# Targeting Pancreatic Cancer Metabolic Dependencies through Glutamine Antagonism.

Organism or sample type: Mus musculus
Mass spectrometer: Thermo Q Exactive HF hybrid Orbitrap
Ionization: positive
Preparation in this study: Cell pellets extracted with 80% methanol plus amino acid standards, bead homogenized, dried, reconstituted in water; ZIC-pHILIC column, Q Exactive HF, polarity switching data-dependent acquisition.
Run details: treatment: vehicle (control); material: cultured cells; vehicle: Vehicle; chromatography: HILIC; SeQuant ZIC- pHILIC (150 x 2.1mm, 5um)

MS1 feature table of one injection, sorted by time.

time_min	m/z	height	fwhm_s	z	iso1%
20.47	75.0761	3.9e4	15	-	-
20.47	180.9039	3.5e4	31	-	-
20.50	175.0779	5.9e4	16	-	-
20.50	78.0360	5.4e4	16	-	-
20.50	710.3595	5.2e4	13	-	-
20.50	212.0337	4.8e4	118	-	-
20.50	78.0137	4.6e4	25	-	-
20.50	257.9320	4.3e4	21	-	-
20.52	168.0687	8.6e4	17	-	-
20.54	185.0828	4.6e4	11	-	-
20.54	152.0566	3.9e4	210	-	-
20.58	121.9355	5.6e4	20	-	-
20.58	78.0248	4.2e4	36	-	-
20.65	121.8901	4.0e4	11	-	-
20.69	121.9126	4.3e4	9	-	-
20.74	121.9366	4.1e4	19	-	-
20.74	78.0135	3.5e4	8	-	-
20.76	78.0358	3.9e4	12	-	-
20.83	121.9159	4.5e4	9	-	-
20.85	121.9142	4.8e4	24	-	-
20.87	103.9557	1.2e5	20	-	-
21.05	212.1515	6.8e4	16	-	-
21.12	212.0388	7.2e4	5	-	-
21.24	121.9132	4.2e4	7	-	-
21.28	212.1495	7.1e4	15	-	-
21.28	121.9140	4.0e4	18	-	-
21.30	72.0815	1.6e5	474	-	-
21.30	212.0340	5.2e4	18	-	-
21.33	103.9557	1.1e5	76	-	-
21.53	212.0341	5.5e4	39	-	-
21.53	252.0483	3.5e4	39	-	-
21.55	121.9135	3.7e4	19	-	-
21.60	212.0399	7.0e4	16	-	-
21.62	123.0404	5.8e4	281	-	-
21.73	121.9143	3.5e4	9	-	-
21.80	121.9111	3.4e4	16	-	-
21.85	242.9069	4.7e4	281	-	-
21.98	252.0483	3.8e4	34	-	-
22.01	212.1505	7.9e4	12	1	7
22.10	710.0762	4.6e4	59	-	-
22.10	252.0484	4.4e4	21	-	-
22.16	212.1513	7.8e4	6	-	-
22.19	121.9147	3.7e4	7	-	-
22.21	212.0340	5.4e4	16	-	-
22.26	212.1493	6.2e4	7	-	-
22.30	212.0397	8.1e4	11	-	-
22.37	212.0341	4.7e4	11	-	-
22.39	212.0385	7.3e4	44	-	-
22.42	103.9557	1.2e5	5	-	-
22.42	121.9125	4.2e4	14	-	-
22.46	212.1517	7.0e4	7	-	-
22.57	212.1502	6.5e4	8	-	-
22.67	103.9557	1.1e5	14	-	-
22.74	121.9119	3.9e4	17	-	-
22.80	212.0341	6.0e4	19	-	-
22.85	251.0538	5.1e4	191	-	-
22.85	121.9117	4.1e4	22	-	-
22.87	168.0688	8.0e4	219	-	-
22.94	103.9557	1.1e5	32	-	-
22.96	193.0948	6.9e4	180	-	-
22.96	252.0483	4.6e4	50	-	-
23.01	212.0402	6.7e4	22	-	-
23.05	212.1509	7.8e4	35	-	-
23.05	121.9096	3.7e4	14	-	-
23.07	121.9114	3.9e4	10	-	-
23.19	212.0402	6.5e4	4	-	-
23.28	103.9558	1.1e5	25	-	-
23.30	88.0762	2.0e5	576	-	-
23.34	252.0483	4.1e4	42	-	-
23.37	121.9130	4.1e4	5	-	-
23.44	157.1699	2.0e5	133	-	-
23.46	445.1632	7.8e4	176	-	-
23.51	212.1514	7.6e4	19	-	-
23.60	143.0395	1.4e5	176	-	-
23.62	374.9021	4.6e4	113	-	-
23.73	103.9557	1.0e5	7	-	-
23.80	121.9142	3.5e4	16	-	-
23.82	144.9276	2.2e5	124	-	-
23.94	121.9663	1.6e5	231	-	-
23.94	103.9557	1.0e5	16	-	-
24.00	186.9119	1.9e5	48	-	-
24.00	266.8963	5.0e4	41	-	-
24.05	226.9042	1.1e5	41	-	-
24.12	212.1501	6.8e4	26	1	8
24.21	121.9110	3.6e4	8	-	-
24.23	709.7895	3.6e4	33	-	-
24.28	121.9120	3.8e4	7	-	-
24.41	212.1499	5.5e4	13	-	-
24.51	128.9794	1.0e5	5	-	-
24.54	103.9557	1.3e5	58	-	-
24.54	132.9647	4.9e4	14	-	-
24.56	129.0049	9.7e4	32	-	-
24.59	405.1981	1.3e5	55	-	-
24.59	130.9665	9.0e4	137	-	-
24.59	129.2719	8.6e4	8	-	-
24.62	128.9001	1.8e5	8	-	-
24.62	317.9957	8.6e4	12	-	-
24.65	129.0064	2.3e5	7	-	-
24.65	208.0011	6.1e4	33	-	-
24.65	186.9116	5.4e4	18	-	-
